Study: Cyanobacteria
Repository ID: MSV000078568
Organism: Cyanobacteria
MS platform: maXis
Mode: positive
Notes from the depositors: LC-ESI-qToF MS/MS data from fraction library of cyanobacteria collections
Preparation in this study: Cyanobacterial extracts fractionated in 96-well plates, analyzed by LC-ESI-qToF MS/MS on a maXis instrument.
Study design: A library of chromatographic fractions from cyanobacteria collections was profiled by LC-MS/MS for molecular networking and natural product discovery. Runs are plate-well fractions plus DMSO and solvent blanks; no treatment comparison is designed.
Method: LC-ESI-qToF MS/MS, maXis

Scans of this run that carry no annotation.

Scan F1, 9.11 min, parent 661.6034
{227.768, 94};{344.191, 74};{381.299, 67};{576.390, 67};{645.434, 74};{651.906, 68};{657.528, 75};{658.303, 78};{659.342, 62};{659.405, 100}

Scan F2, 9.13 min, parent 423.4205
{115.039, 58};{226.968, 54};{271.141, 46};{288.928, 100};{292.277, 72};{306.726, 56};{313.236, 44};{331.214, 49};{343.136, 49};{363.023, 61}

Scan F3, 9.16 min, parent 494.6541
{220.936, 46};{226.953, 64};{288.920, 70};{335.263, 46};{362.925, 100};{423.338, 99};{424.345, 51};{431.216, 45};{492.841, 46};{494.654, 50}

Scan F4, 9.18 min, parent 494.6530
{132.971, 58};{172.116, 51};{226.952, 96};{242.282, 59};{243.286, 52};{362.927, 100};{381.303, 88};{456.133, 52};{463.776, 61};{473.824, 58}

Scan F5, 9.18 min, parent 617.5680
{105.073, 64};{226.948, 64};{283.106, 75};{289.176, 72};{290.192, 97};{415.847, 64};{416.882, 66};{445.901, 77};{477.283, 72};{615.423, 100}

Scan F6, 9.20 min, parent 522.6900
{121.067, 65};{145.104, 61};{226.943, 79};{248.905, 56};{252.877, 56};{270.318, 100};{451.486, 56};{473.932, 56};{488.767, 63};{520.591, 70}

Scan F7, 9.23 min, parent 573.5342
{211.205, 68};{215.127, 75};{243.144, 62};{343.290, 72};{343.962, 69};{435.350, 74};{466.237, 62};{567.035, 72};{570.317, 100};{571.270, 63}

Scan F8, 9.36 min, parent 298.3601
{59.934, 7};{177.110, 11};{256.264, 100};{257.268, 24};{258.254, 10}

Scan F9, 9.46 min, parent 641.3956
{133.102, 17};{158.963, 18};{280.148, 18};{283.274, 17};{304.153, 18};{362.940, 16};{387.288, 17};{639.278, 28};{639.402, 100};{641.403, 25}

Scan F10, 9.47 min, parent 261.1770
{152.078, 63};{231.274, 45};{259.075, 71};{259.119, 100}

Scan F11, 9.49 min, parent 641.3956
{155.067, 11};{158.964, 37};{283.117, 14};{337.234, 15};{349.186, 13};{431.175, 14};{570.323, 19};{611.923, 13};{639.307, 17};{639.409, 100}

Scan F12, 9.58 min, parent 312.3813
{158.974, 41};{184.882, 29};{187.061, 32};{247.092, 27};{249.921, 37};{267.139, 35};{284.307, 44};{310.310, 100}

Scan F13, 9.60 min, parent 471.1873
{116.053, 56};{128.952, 18};{132.989, 19};{172.115, 100};{173.120, 27};{238.036, 19};{303.065, 18};{391.320, 20};{441.259, 20};{469.293, 41}

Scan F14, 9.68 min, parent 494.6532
{208.915, 46};{217.819, 41};{226.954, 100};{246.785, 36};{265.960, 34};{356.017, 40};{425.147, 37};{463.280, 41};{492.307, 50};{492.802, 44}

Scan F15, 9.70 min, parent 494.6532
{117.065, 51};{158.964, 86};{218.159, 48};{226.951, 100};{242.251, 55};{270.314, 48};{362.919, 96};{463.274, 63};{463.768, 70};{477.410, 60}

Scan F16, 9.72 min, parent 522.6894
{175.063, 72};{184.886, 85};{209.042, 57};{231.081, 56};{270.311, 94};{277.180, 60};{485.292, 88};{501.128, 57};{520.321, 68};{520.582, 100}

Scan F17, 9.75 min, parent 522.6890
{270.312, 100};{320.877, 36};{410.371, 39};{432.374, 43};{451.280, 35};{456.837, 34};{457.984, 36};{519.652, 34};{520.572, 55};{520.608, 55}

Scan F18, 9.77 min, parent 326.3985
{184.200, 41};{252.988, 49};{256.264, 100};{257.260, 46};{263.164, 43};{285.275, 50};{286.309, 43};{296.237, 44};{324.225, 43};{324.314, 45}

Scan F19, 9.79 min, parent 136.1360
{58.987, 33};{93.060, 28};{103.859, 33};{107.074, 36};{109.077, 38};{120.080, 86};{121.088, 100};{134.098, 36}

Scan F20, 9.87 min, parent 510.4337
{215.146, 13};{270.314, 12};{373.214, 11};{451.780, 10};{507.301, 15};{507.818, 11};{508.336, 22};{508.474, 13};{508.583, 100};{508.732, 11}

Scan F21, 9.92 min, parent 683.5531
{226.945, 81};{249.111, 93};{263.086, 75};{270.985, 75};{310.927, 79};{330.910, 84};{367.287, 74};{382.301, 86};{681.387, 100};{681.625, 77}

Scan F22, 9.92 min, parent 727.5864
{133.084, 62};{167.071, 59};{193.094, 55};{226.949, 65};{265.961, 81};{413.255, 58};{430.912, 59};{657.358, 64};{685.452, 100};{725.483, 58}

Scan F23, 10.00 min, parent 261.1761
{151.073, 40};{160.990, 43};{173.103, 45};{173.815, 47};{174.117, 41};{200.117, 43};{243.179, 45};{259.083, 55};{259.110, 100};{259.281, 43}

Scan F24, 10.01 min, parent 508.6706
{90.974, 72};{195.132, 69};{230.108, 100};{235.174, 72};{363.198, 95};{408.358, 73};{441.255, 67};{442.336, 67};{472.813, 67};{505.368, 90}

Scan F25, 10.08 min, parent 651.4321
{226.954, 58};{422.246, 37};{430.914, 37};{473.233, 53};{549.286, 33};{559.270, 100};{560.269, 38};{587.273, 33};{633.299, 70};{648.448, 35}

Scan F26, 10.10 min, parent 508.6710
{143.174, 61};{226.951, 82};{256.301, 100};{306.895, 93};{325.219, 60};{371.167, 56};{405.304, 52};{464.522, 60};{505.323, 57};{506.324, 57}

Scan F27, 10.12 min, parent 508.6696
{149.092, 79};{157.101, 100};{221.183, 92};{238.900, 77};{292.193, 79};{306.900, 89};{418.266, 87};{464.514, 100};{505.322, 87};{506.356, 89}

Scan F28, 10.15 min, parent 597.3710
{122.095, 35};{226.952, 16};{325.116, 15};{327.105, 10};{524.314, 12};{559.286, 15};{560.294, 11};{562.319, 11};{595.266, 100};{595.380, 30}

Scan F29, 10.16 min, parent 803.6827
{226.951, 5};{301.141, 11};{410.466, 4};{413.267, 100};{414.269, 43};{415.268, 5}

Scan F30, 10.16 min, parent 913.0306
{158.964, 6};{413.264, 8};{414.269, 5};{522.595, 100};{523.600, 34};{524.603, 11};{525.614, 6}

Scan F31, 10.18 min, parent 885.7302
{226.954, 18};{301.144, 9};{413.265, 25};{414.265, 8};{449.027, 6};{494.565, 45};{495.297, 100};{495.574, 14};{496.305, 20};{699.544, 6}

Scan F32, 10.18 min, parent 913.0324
{226.951, 14};{265.967, 6};{413.266, 43};{414.271, 9};{415.277, 8};{522.597, 100};{523.247, 12};{523.597, 41};{524.604, 12};{525.260, 10}

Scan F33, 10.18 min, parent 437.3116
{149.024, 70};{184.890, 77};{249.909, 64};{280.252, 56};{320.868, 55};{392.278, 100};{396.312, 59};{403.763, 62};{435.211, 62};{435.306, 75}

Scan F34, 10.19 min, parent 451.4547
{102.066, 18};{141.093, 10};{312.956, 10};{360.791, 12};{382.923, 12};{412.839, 12};{413.267, 100};{415.094, 12};{448.129, 13};{449.203, 15}

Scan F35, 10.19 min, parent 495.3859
{197.077, 14};{226.952, 100};{242.277, 15};{265.215, 15};{428.239, 17};{443.738, 19};{455.316, 16};{471.814, 14};{489.804, 19};{492.297, 16}

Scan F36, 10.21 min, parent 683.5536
{129.989, 58};{158.962, 69};{207.039, 49};{226.950, 98};{274.987, 57};{287.143, 54};{501.268, 55};{613.337, 100};{660.059, 54};{680.453, 52}

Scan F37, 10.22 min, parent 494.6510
{213.238, 35};{226.951, 100};{242.285, 60};{321.187, 44};{362.198, 37};{378.821, 39};{427.132, 41};{463.281, 36};{471.799, 63};{492.406, 60}

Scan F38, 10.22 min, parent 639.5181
{226.949, 93};{231.091, 77};{295.225, 100};{362.923, 74};{362.960, 68};{443.146, 70};{472.894, 80};{515.893, 67};{569.304, 80};{637.443, 75}

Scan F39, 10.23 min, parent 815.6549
{134.996, 82};{200.954, 70};{362.923, 85};{363.328, 70};{391.892, 82};{401.934, 82};{494.793, 72};{672.773, 73};{676.779, 82};{707.832, 100}

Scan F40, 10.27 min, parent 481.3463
{155.062, 56};{181.947, 54};{231.084, 59};{239.155, 52};{247.114, 53};{247.211, 55};{412.228, 54};{441.295, 100};{446.756, 52};{479.796, 67}

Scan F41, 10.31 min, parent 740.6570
{135.007, 20};{199.023, 22};{226.950, 25};{265.957, 30};{430.919, 26};{564.495, 100};{565.497, 39};{574.458, 19};{640.270, 20};{641.480, 23}

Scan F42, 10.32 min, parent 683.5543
{170.959, 23};{221.088, 23};{226.948, 44};{346.884, 20};{479.249, 37};{522.326, 24};{565.285, 26};{580.300, 50};{681.328, 100};{681.438, 33}

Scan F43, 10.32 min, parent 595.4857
{141.091, 40};{158.964, 42};{184.890, 65};{226.950, 63};{252.878, 43};{296.329, 47};{430.919, 46};{509.274, 49};{525.285, 100};{592.553, 83}

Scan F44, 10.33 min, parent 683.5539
{158.965, 36};{226.954, 100};{390.340, 35};{437.309, 37};{479.246, 41};{581.298, 40};{613.343, 58};{680.682, 35};{681.326, 69};{681.487, 40}

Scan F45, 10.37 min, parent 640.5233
{158.969, 53};{226.948, 100};{243.947, 46};{379.169, 46};{469.383, 48};{507.410, 71};{636.895, 45};{637.337, 62};{637.381, 56};{638.644, 51}

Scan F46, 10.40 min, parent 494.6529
{158.966, 19};{175.137, 18};{177.171, 21};{226.952, 100};{270.315, 40};{362.918, 22};{426.227, 19};{428.292, 21};{456.321, 25};{491.294, 24}

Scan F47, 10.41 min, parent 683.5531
{156.134, 33};{200.954, 52};{211.096, 34};{226.950, 100};{243.120, 33};{263.161, 37};{265.960, 30};{361.248, 30};{502.074, 43};{681.485, 56}

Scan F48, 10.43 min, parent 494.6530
{158.962, 61};{226.949, 87};{228.960, 46};{309.193, 51};{356.904, 62};{360.881, 48};{427.287, 63};{428.282, 84};{452.476, 100};{491.412, 83}

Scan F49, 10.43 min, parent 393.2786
{129.998, 40};{140.163, 38};{149.021, 100};{183.063, 39};{216.921, 39};{226.954, 45};{271.083, 40};{350.191, 50};{391.192, 45};{391.282, 44}

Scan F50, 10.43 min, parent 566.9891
{129.993, 17};{158.963, 43};{226.951, 56};{251.093, 15};{294.940, 30};{362.924, 75};{403.031, 16};{430.911, 100};{526.432, 16};{565.342, 23}

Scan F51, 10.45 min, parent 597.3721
{158.961, 8};{226.951, 10};{325.119, 11};{363.091, 9};{559.289, 39};{560.298, 15};{561.290, 30};{562.291, 14};{595.270, 100};{595.379, 42}

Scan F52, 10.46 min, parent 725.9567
{158.967, 57};{175.114, 57};{186.129, 58};{302.964, 60};{320.863, 100};{334.958, 60};{680.713, 63};{685.429, 82};{722.500, 58};{723.878, 58}

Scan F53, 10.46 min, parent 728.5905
{226.953, 100};{456.840, 46};{592.813, 70};{686.430, 56};{724.730, 39};{725.416, 46};{725.507, 54};{725.826, 61};{726.167, 69};{726.484, 68}

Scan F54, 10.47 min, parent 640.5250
{145.964, 48};{200.058, 50};{213.145, 46};{226.955, 68};{283.255, 78};{455.284, 47};{484.957, 51};{566.914, 48};{569.300, 100};{638.489, 56}

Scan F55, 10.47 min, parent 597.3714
{226.951, 14};{255.304, 10};{289.073, 10};{327.107, 11};{524.326, 11};{559.286, 25};{560.305, 10};{561.293, 38};{595.270, 53};{595.381, 100}

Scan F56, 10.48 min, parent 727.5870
{226.951, 80};{242.924, 69};{320.878, 100};{385.039, 66};{388.844, 64};{521.776, 67};{657.377, 94};{685.460, 81};{704.790, 63};{725.829, 100}

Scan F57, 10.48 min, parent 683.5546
{226.953, 91};{251.014, 61};{257.158, 59};{311.310, 61};{455.246, 63};{525.259, 59};{613.334, 66};{614.353, 87};{616.407, 59};{681.484, 100}

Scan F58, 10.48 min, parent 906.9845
{226.950, 100};{362.923, 13};{430.912, 15};{498.887, 15};{566.894, 13};{634.868, 17};{702.873, 14};{770.600, 12};{770.849, 17};{903.566, 32}

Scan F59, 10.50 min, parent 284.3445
{111.117, 74};{116.984, 87};{133.086, 82};{188.998, 72};{207.965, 72};{214.134, 98};{216.921, 67};{218.919, 100};{253.030, 79};{253.106, 77}

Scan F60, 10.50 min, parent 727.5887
{226.952, 32};{244.166, 33};{252.876, 36};{523.255, 45};{592.812, 31};{685.442, 32};{724.561, 34};{725.494, 100};{725.569, 32};{725.822, 97}

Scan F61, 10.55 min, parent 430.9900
{151.034, 7};{158.012, 7};{158.962, 40};{173.024, 8};{226.951, 100};{320.861, 9};{327.336, 8};{415.247, 8};{428.227, 13};{429.316, 25}

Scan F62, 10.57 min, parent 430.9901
{90.974, 8};{158.966, 20};{226.951, 100};{294.936, 17};{320.867, 10};{362.928, 24};{397.239, 9};{415.249, 17};{429.174, 12};{429.316, 19}

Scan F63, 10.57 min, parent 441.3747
{213.113, 52};{238.907, 59};{292.917, 54};{341.711, 51};{384.727, 62};{421.222, 72};{438.238, 57};{439.184, 55};{439.288, 100};{439.344, 65}

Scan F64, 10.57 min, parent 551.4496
{155.067, 55};{166.087, 56};{226.962, 46};{265.964, 55};{283.174, 47};{308.892, 52};{471.722, 60};{481.260, 100};{549.340, 48};{549.458, 50}

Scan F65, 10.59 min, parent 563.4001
{158.966, 74};{226.952, 100};{362.922, 93};{430.909, 43};{435.256, 71};{447.217, 50};{535.268, 59};{535.303, 51};{536.312, 40};{561.397, 38}

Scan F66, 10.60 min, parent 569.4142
{226.951, 96};{227.949, 58};{233.115, 56};{358.910, 35};{362.928, 94};{363.928, 33};{430.911, 100};{566.293, 33};{567.310, 38};{569.418, 45}

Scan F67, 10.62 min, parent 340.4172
{133.083, 69};{173.074, 69};{185.893, 100};{197.130, 67};{204.857, 64};{219.119, 70};{301.083, 87};{301.142, 79};{338.197, 66};{338.348, 67}

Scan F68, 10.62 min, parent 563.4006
{158.963, 56};{226.951, 100};{362.925, 57};{430.911, 36};{461.233, 51};{524.331, 42};{525.331, 25};{535.277, 29};{561.313, 47};{561.407, 52}

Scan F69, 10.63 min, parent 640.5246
{158.967, 49};{216.922, 49};{226.952, 50};{360.246, 51};{365.105, 55};{430.924, 59};{504.995, 49};{569.317, 100};{606.913, 50};{638.604, 71}

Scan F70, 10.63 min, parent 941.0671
{226.954, 21};{250.141, 5};{362.928, 7};{430.918, 5};{522.596, 100};{522.755, 5};{523.601, 34};{524.610, 8};{524.647, 5};{632.829, 5}

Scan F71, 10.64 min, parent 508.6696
{94.063, 34};{184.887, 59};{200.086, 39};{210.120, 44};{226.950, 44};{372.246, 33};{441.295, 100};{465.371, 34};{505.366, 34};{505.522, 59}

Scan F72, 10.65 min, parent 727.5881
{186.123, 33};{226.948, 53};{685.440, 54};{710.502, 33};{718.881, 43};{723.445, 36};{724.177, 38};{725.418, 44};{725.487, 100};{725.832, 86}

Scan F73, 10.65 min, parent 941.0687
{158.963, 14};{226.951, 18};{362.927, 6};{416.298, 5};{522.598, 100};{523.602, 45};{524.599, 15};{525.410, 4};{525.607, 6};{810.531, 5}

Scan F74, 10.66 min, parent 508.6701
{158.964, 19};{226.957, 15};{311.166, 16};{371.164, 21};{441.296, 100};{442.303, 21};{443.297, 16};{505.277, 15};{505.469, 22};{506.266, 17}

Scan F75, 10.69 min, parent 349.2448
{205.037, 38};{213.014, 47};{216.924, 47};{220.080, 35};{228.172, 37};{278.987, 36};{290.874, 40};{347.125, 41};{347.164, 100};{349.243, 38}

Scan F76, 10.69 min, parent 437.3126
{129.085, 61};{184.889, 70};{211.209, 53};{231.157, 57};{252.877, 100};{298.984, 59};{367.863, 61};{372.818, 57};{434.288, 63};{434.318, 72}

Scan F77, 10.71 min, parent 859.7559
{158.964, 4};{226.951, 4};{315.155, 6};{441.297, 100};{442.302, 28};{443.304, 9}

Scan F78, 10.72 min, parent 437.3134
{135.005, 59};{184.885, 97};{223.147, 55};{232.985, 55};{252.868, 58};{275.118, 59};{320.863, 100};{355.236, 63};{371.824, 58};{435.355, 58}

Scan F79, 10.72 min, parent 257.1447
{134.121, 92};{149.128, 61};{161.961, 97};{171.851, 59};{195.989, 100};{210.085, 81};{239.146, 63};{255.172, 68}

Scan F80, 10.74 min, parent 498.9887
{158.963, 38};{226.951, 100};{294.942, 21};{362.926, 32};{430.926, 18};{441.290, 14};{452.486, 14};{458.941, 22};{463.782, 11};{496.575, 18}

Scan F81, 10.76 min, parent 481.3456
{144.109, 4};{441.298, 100};{442.298, 22};{443.293, 5};{479.245, 6};{479.317, 9};{479.369, 4}

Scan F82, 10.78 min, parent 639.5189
{226.952, 59};{283.261, 62};{284.264, 54};{363.929, 54};{500.938, 47};{569.316, 100};{570.317, 56};{589.064, 49};{637.395, 64};{637.850, 49}

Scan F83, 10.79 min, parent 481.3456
{166.085, 6};{187.097, 6};{226.952, 9};{315.213, 7};{316.164, 7};{355.698, 6};{399.172, 6};{441.299, 100};{441.422, 7};{442.299, 34}

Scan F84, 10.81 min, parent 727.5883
{226.946, 63};{243.939, 36};{252.879, 44};{252.985, 28};{320.862, 29};{456.835, 39};{663.508, 28};{685.429, 30};{725.492, 78};{725.830, 100}

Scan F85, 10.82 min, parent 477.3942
{166.093, 49};{270.975, 50};{430.911, 50};{441.267, 92};{459.285, 93};{474.327, 78};{474.458, 70};{475.282, 100};{475.442, 58};{477.388, 53}

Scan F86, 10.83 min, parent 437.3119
{150.128, 40};{158.962, 41};{184.887, 61};{286.305, 51};{315.177, 43};{320.868, 64};{324.903, 40};{406.727, 41};{434.287, 80};{435.345, 100}

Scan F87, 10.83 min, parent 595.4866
{200.948, 58};{226.950, 72};{265.956, 66};{287.146, 79};{321.864, 92};{322.868, 67};{388.862, 68};{525.290, 100};{592.575, 59};{593.451, 100}

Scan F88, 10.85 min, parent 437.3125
{145.097, 48};{184.149, 64};{185.893, 70};{200.013, 56};{290.016, 48};{319.306, 52};{320.867, 94};{321.867, 100};{434.368, 47};{435.220, 77}

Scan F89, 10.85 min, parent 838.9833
{226.951, 100};{227.955, 11};{228.952, 11};{353.240, 8};{430.918, 15};{498.902, 11};{566.890, 27};{634.873, 11};{702.864, 10};{771.492, 11}

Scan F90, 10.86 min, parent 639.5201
{122.094, 29};{158.960, 39};{226.949, 100};{275.211, 29};{283.266, 32};{362.922, 32};{401.931, 29};{430.911, 32};{569.310, 67};{637.388, 35}

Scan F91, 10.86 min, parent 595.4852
{184.886, 29};{294.941, 38};{362.928, 30};{388.852, 43};{456.839, 40};{491.329, 39};{525.279, 39};{527.305, 25};{592.583, 36};{593.437, 100}

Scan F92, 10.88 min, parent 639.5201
{135.005, 36};{199.093, 37};{226.952, 100};{301.721, 38};{362.923, 41};{376.875, 41};{441.300, 37};{447.888, 34};{636.391, 38};{637.440, 46}

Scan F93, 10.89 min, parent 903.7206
{158.965, 9};{226.951, 100};{227.958, 15};{362.924, 15};{363.938, 9};{430.912, 9};{634.882, 22};{702.862, 16};{771.861, 13};{901.615, 10}

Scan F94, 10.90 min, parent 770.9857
{158.963, 24};{226.951, 100};{362.926, 17};{430.915, 16};{498.903, 39};{634.879, 32};{635.883, 17};{702.865, 35};{744.852, 15};{769.399, 17}

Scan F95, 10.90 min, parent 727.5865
{186.132, 49};{200.955, 46};{226.952, 65};{252.880, 100};{516.346, 50};{657.511, 45};{685.430, 75};{686.434, 41};{725.497, 80};{725.830, 54}

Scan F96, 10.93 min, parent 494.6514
{158.962, 26};{159.090, 18};{169.055, 23};{184.882, 17};{226.952, 100};{294.934, 17};{424.324, 17};{455.319, 76};{456.318, 26};{492.295, 34}

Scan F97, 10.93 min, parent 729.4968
{226.950, 10};{252.874, 10};{287.156, 9};{320.864, 10};{685.445, 19};{725.495, 26};{725.833, 15};{725.910, 9};{726.158, 24};{727.462, 100}

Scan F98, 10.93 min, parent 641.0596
{311.293, 7};{391.187, 9};{411.215, 7};{548.946, 6};{564.771, 7};{577.162, 7};{596.575, 8};{606.385, 8};{638.668, 9};{639.409, 100}

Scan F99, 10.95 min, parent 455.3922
{175.015, 43};{182.896, 42};{184.888, 100};{320.862, 57};{365.870, 57};{372.166, 42};{414.283, 48};{452.817, 54};{453.231, 73};{453.289, 62}

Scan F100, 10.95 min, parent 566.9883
{158.965, 27};{220.908, 10};{226.952, 100};{294.937, 14};{362.926, 43};{430.913, 23};{432.909, 11};{525.301, 10};{564.434, 10};{565.333, 19}
